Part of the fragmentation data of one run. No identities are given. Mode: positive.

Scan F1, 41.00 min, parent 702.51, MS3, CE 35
483.856 [26]
620.149 [62]
632.148 [73]
648.073 [200]
665.741 [999]
666.978 [24]

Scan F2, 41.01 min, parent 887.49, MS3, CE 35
784.198 [207]
805.371 [250]
815.759 [455]
822.279 [277]
839.983 [999]
843.773 [182]
844.659 [265]
857.609 [185]
869.699 [266]
875.895 [261]

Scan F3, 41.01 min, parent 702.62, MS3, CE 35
527.605 [25]
648.086 [539]
649.100 [31]
652.563 [24]
661.181 [54]
665.825 [999]
666.932 [23]
677.849 [23]

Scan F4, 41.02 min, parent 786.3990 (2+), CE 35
390.221 [244]
503.222 [234]
763.344 [117]
809.436 [132]
1069.513 [999]
1070.580 [70]
1182.552 [138]
1257.531 [111]
1329.646 [182]
1385.557 [183]

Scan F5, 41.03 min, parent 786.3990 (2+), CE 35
390.221 [336]
503.235 [316]
763.360 [165]
809.456 [160]
1069.531 [999]
1070.588 [492]
1182.600 [188]
1329.730 [151]
1385.562 [208]
1386.694 [131]

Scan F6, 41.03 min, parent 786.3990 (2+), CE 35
390.193 [394]
503.247 [368]
809.429 [193]
1069.570 [999]
1070.587 [748]
1071.573 [168]
1182.629 [192]
1329.656 [166]
1385.571 [225]
1386.586 [185]

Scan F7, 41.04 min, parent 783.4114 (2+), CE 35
244.201 [87]
507.322 [53]
530.334 [85]
643.847 [75]
652.491 [999]
1059.545 [410]
1060.616 [182]
1303.856 [68]
1322.649 [684]
1323.757 [162]

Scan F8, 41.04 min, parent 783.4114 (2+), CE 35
244.147 [74]
530.480 [60]
652.637 [999]
653.545 [60]
1059.624 [319]
1060.589 [210]
1061.716 [62]
1303.701 [52]
1322.703 [499]
1323.719 [370]

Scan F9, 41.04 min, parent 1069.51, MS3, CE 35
495.192 [87]
613.274 [45]
623.333 [270]
656.238 [58]
684.389 [171]
727.326 [89]
755.404 [584]
809.485 [80]
883.393 [999]
980.408 [44]

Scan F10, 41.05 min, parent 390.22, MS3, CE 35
243.131 [175]
314.309 [42]
331.074 [66]
338.349 [91]
344.263 [46]
355.227 [460]
356.211 [68]
372.220 [679]
373.178 [999]

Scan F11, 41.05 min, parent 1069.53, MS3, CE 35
424.191 [47]
495.247 [122]
613.427 [50]
623.480 [188]
656.494 [35]
684.451 [146]
727.396 [90]
755.450 [490]
809.541 [120]
883.441 [999]

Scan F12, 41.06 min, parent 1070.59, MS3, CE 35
496.122 [81]
623.547 [252]
624.496 [287]
684.833 [160]
685.478 [79]
755.300 [185]
756.477 [524]
809.684 [183]
883.439 [289]
884.524 [999]

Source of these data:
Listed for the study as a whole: food metagenome, blank sample
Acquired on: LTQ-FT (Thermo Fisher Scientific)
This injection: food: Yogurt; organism: food metagenome
Title: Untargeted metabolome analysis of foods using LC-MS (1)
